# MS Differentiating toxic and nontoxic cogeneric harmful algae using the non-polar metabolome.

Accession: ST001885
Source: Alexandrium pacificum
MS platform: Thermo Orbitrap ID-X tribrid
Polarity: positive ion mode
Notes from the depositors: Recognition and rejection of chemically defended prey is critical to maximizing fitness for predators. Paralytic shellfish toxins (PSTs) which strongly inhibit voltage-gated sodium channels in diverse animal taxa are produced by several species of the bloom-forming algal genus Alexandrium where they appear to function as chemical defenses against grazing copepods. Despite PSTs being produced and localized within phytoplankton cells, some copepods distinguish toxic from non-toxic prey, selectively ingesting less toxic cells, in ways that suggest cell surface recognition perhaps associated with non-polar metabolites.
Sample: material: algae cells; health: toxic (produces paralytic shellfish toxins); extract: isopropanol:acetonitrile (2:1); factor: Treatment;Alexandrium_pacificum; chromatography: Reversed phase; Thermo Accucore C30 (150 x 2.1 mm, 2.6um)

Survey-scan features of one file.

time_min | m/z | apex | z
5.08 | 660.556 | 3.4e6 | -
5.08 | 588.499 | 3.2e6 | 1
5.08 | 615.498 | 1.6e6 | -
5.08 | 706.634 | 1.4e6 | 1
5.08 | 723.588 | 8.1e5 | 1
5.09 | 1251.971 | 1.6e6 | 1
5.10 | 1024.724 | 7.7e5 | 1
5.11 | 1052.755 | 7.3e5 | 1
5.14 | 1006.770 | 1.6e6 | 1
5.14 | 936.692 | 1.3e6 | 1
5.14 | 964.724 | 1.1e6 | 1
5.14 | 1020.786 | 1.1e6 | 1
5.14 | 686.572 | 8.7e5 | -
5.15 | 735.661 | 2.3e6 | 1
5.15 | 663.496 | 2.0e6 | 1
5.16 | 684.203 | 2.6e6 | 1
5.17 | 703.602 | 3.2e6 | 1
5.17 | 717.618 | 2.3e6 | 1
5.17 | 661.555 | 2.2e6 | 1
5.18 | 784.588 | 4.7e6 | 1
5.18 | 616.497 | 4.1e6 | 1
5.18 | 693.578 | 1.4e6 | 1
5.18 | 789.543 | 1.2e6 | 1
5.18 | 606.546 | 9.5e5 | 1
5.18 | 812.619 | 8.8e5 | 1
5.19 | 761.677 | 3.8e6 | 1
5.19 | 729.618 | 8.9e5 | 1
5.19 | 582.509 | 7.5e5 | -
5.21 | 642.513 | 9.8e5 | 1
5.22 | 1056.786 | 2.3e6 | 1
5.22 | 1014.739 | 1.8e6 | 1
5.22 | 741.575 | 1.8e6 | 1
5.22 | 629.523 | 1.7e6 | 1
5.22 | 1070.802 | 1.5e6 | 1
5.22 | 652.599 | 1.2e6 | 1
5.22 | 694.646 | 7.7e5 | 1
5.22 | 953.706 | 7.3e5 | -
5.23 | 678.614 | 2.7e6 | 1
5.23 | 882.624 | 9.3e5 | 1
5.24 | 986.708 | 3.6e6 | 1
5.24 | 607.541 | 2.7e6 | -
5.24 | 566.514 | 1.1e6 | 1
5.25 | 624.640 | 2.0e6 | 1
5.25 | 966.682 | 8.5e5 | -
5.25 | 582.593 | 8.1e5 | 1
5.26 | 537.535 | 4.7e6 | 1
5.26 | 655.539 | 3.2e6 | 1
5.26 | 538.483 | 1.6e6 | 1
5.26 | 638.656 | 1.6e6 | 1
5.26 | 629.454 | 1.3e6 | 1
5.26 | 521.456 | 1.0e6 | 1
5.26 | 567.438 | 9.3e5 | -
5.26 | 794.591 | 7.1e5 | 1
5.26 | 590.514 | 4.3e6 | 1
5.26 | 573.488 | 3.9e6 | 1
5.26 | 1010.708 | 1.7e6 | 1
5.26 | 313.274 | 1.6e6 | 1
5.26 | 257.190 | 1.5e6 | 1
5.26 | 335.258 | 1.3e6 | 1
5.26 | 239.179 | 1.1e6 | 1
5.26 | 293.248 | 7.2e5 | 1
5.26 | 652.532 | 6.9e5 | 1
5.27 | 636.556 | 3.9e6 | 1
5.27 | 1199.016 | 1.5e6 | 1
5.27 | 681.468 | 8.7e5 | 1
5.27 | 874.677 | 8.5e5 | 1
5.27 | 578.514 | 7.0e5 | 1
5.28 | 624.556 | 2.3e6 | 1
5.28 | 799.605 | 1.3e6 | -
5.29 | 720.662 | 1.3e6 | 1
5.29 | 780.578 | 7.1e5 | 1
5.30 | 891.527 | 3.4e6 | 1
5.31 | 996.642 | 2.6e6 | 1
5.31 | 908.530 | 1.8e6 | -
5.31 | 704.630 | 1.8e6 | 1
5.31 | 1229.987 | 1.4e6 | 1
5.31 | 1010.658 | 1.1e6 | 1
5.31 | 912.538 | 9.8e5 | 1
5.32 | 639.496 | 2.4e6 | 1
5.32 | 1088.833 | 1.7e6 | 1
5.32 | 931.520 | 1.0e6 | 1
5.33 | 681.554 | 1.7e6 | 1
5.33 | 746.677 | 1.4e6 | 1
5.34 | 662.572 | 8.0e5 | 1
5.36 | 765.543 | 9.0e5 | 1
5.36 | 788.619 | 7.4e5 | -
5.37 | 950.687 | 9.1e5 | -
5.38 | 719.593 | 2.4e6 | 1
5.38 | 632.561 | 2.3e6 | 1
5.38 | 646.577 | 9.5e5 | 1
5.38 | 627.640 | 7.7e5 | -
5.38 | 613.624 | 2.0e6 | 1
5.38 | 685.551 | 1.2e6 | -
5.38 | 564.535 | 9.8e5 | 1
5.38 | 1189.008 | 7.3e5 | 1
5.39 | 735.661 | 1.8e6 | 1
5.39 | 924.693 | 1.5e6 | 1
5.39 | 731.484 | 7.1e5 | 1
5.40 | 385.274 | 1.7e6 | 1
5.40 | 702.547 | 1.2e6 | 1
5.40 | 962.708 | 1.1e6 | 1
5.40 | 735.734 | 1.1e6 | 1
5.40 | 776.583 | 9.9e5 | 1
5.40 | 948.671 | 8.3e5 | -
5.40 | 728.619 | 8.1e5 | 1
5.40 | 742.635 | 6.9e5 | 1
5.41 | 679.470 | 1.9e6 | 1
5.41 | 173.449 | 8.8e5 | -
5.42 | 311.237 | 1.4e6 | -
5.42 | 907.522 | 8.6e5 | -
5.42 | 173.448 | 8.2e5 | -
5.43 | 632.525 | 3.1e6 | 1
5.43 | 860.661 | 9.5e5 | -
5.44 | 774.609 | 4.4e6 | 1
5.44 | 779.565 | 9.4e5 | 1
5.44 | 936.692 | 8.7e5 | -
5.44 | 924.525 | 7.8e5 | -
5.45 | 339.289 | 3.4e6 | -
5.45 | 1325.063 | 2.3e6 | 1
5.45 | 782.593 | 2.0e6 | 1
5.45 | 693.614 | 1.9e6 | 1
5.45 | 968.698 | 7.7e5 | 1
5.46 | 1330.018 | 4.4e6 | 1
5.46 | 649.519 | 2.1e6 | 1
5.46 | 891.527 | 1.4e6 | -
5.46 | 951.690 | 7.4e5 | -
5.47 | 667.530 | 5.0e6 | 1
5.47 | 923.553 | 2.5e6 | 1
5.47 | 1010.658 | 6.8e5 | -
5.48 | 1356.034 | 3.4e6 | 1
5.48 | 719.630 | 1.3e6 | 1
5.48 | 705.486 | 1.2e6 | 1
5.48 | 711.567 | 1.1e6 | 1
5.48 | 340.293 | 1.0e6 | -
5.48 | 1351.079 | 1.0e6 | 1
5.48 | 1011.661 | 7.9e5 | 1
5.49 | 1012.724 | 4.3e6 | 1
5.49 | 886.677 | 3.0e6 | 1
5.49 | 956.755 | 1.3e6 | 1
5.49 | 800.604 | 8.8e5 | -
5.49 | 914.708 | 8.2e5 | 1
5.50 | 1082.802 | 1.9e6 | 1
5.50 | 970.771 | 8.6e5 | 1
5.51 | 838.634 | 5.2e6 | 1
5.51 | 815.559 | 4.4e6 | 1
5.51 | 593.456 | 3.1e6 | 1
5.51 | 1096.817 | 1.4e6 | 1
5.52 | 610.483 | 5.1e6 | 1
5.52 | 792.575 | 1.5e6 | 1
5.52 | 1040.755 | 1.1e6 | 1
5.52 | 910.677 | 9.1e5 | 1
5.52 | 492.405 | 8.7e5 | 1
5.52 | 980.755 | 7.8e5 | 1
5.53 | 638.514 | 9.1e5 | 1
5.55 | 478.389 | 1.4e6 | -
5.56 | 616.530 | 7.2e5 | 1
5.57 | 733.609 | 2.5e6 | 1
5.58 | 436.342 | 1.4e6 | -
5.61 | 924.556 | 9.0e5 | 1
5.61 | 558.509 | 2.8e6 | 1
5.61 | 523.472 | 9.9e5 | 1
5.61 | 1098.985 | 7.8e5 | 1
5.64 | 1125.000 | 6.8e5 | 1
5.65 | 1129.956 | 3.6e6 | 1
5.66 | 1497.171 | 7.4e5 | 1
5.66 | 588.499 | 7.4e5 | 1
5.67 | 1151.016 | 9.8e5 | 1
5.68 | 832.607 | 3.1e6 | 1
5.68 | 549.488 | 2.5e6 | 1
5.68 | 1326.866 | 9.8e5 | 1
5.68 | 1048.000 | 8.1e5 | 1
5.68 | 749.677 | 7.1e5 | 1
5.70 | 507.525 | 2.6e6 | 1
5.70 | 693.614 | 1.4e6 | 1
5.70 | 778.598 | 1.1e6 | 1
5.70 | 1205.987 | 1.1e6 | 1
5.70 | 920.697 | 7.3e5 | 1
5.71 | 715.527 | 2.5e6 | 1
5.71 | 962.011 | 1.2e6 | 1
5.72 | 707.594 | 1.7e6 | 1
5.72 | 639.496 | 1.7e6 | 1
5.72 | 526.567 | 1.3e6 | 1
5.72 | 738.603 | 1.2e6 | 1
5.72 | 594.630 | 1.1e6 | 1
5.72 | 729.575 | 1.1e6 | 1
5.72 | 1232.003 | 9.2e5 | 1
5.72 | 994.713 | 8.9e5 | -
5.72 | 950.687 | 7.6e5 | -
5.72 | 871.786 | 7.3e5 | -
5.72 | 826.620 | 7.2e5 | 1
5.72 | 988.724 | 5.4e6 | 1
5.72 | 665.512 | 4.7e6 | 1
5.72 | 1058.802 | 3.5e6 | 1
5.72 | 1072.818 | 2.1e6 | 1
5.72 | 688.588 | 1.2e6 | 1
5.72 | 849.517 | 7.6e5 | 1
5.72 | 752.652 | 7.4e5 | 1
5.72 | 719.630 | 7.3e5 | 1
5.73 | 1016.755 | 1.8e6 | 1
5.73 | 643.530 | 1.0e6 | 1
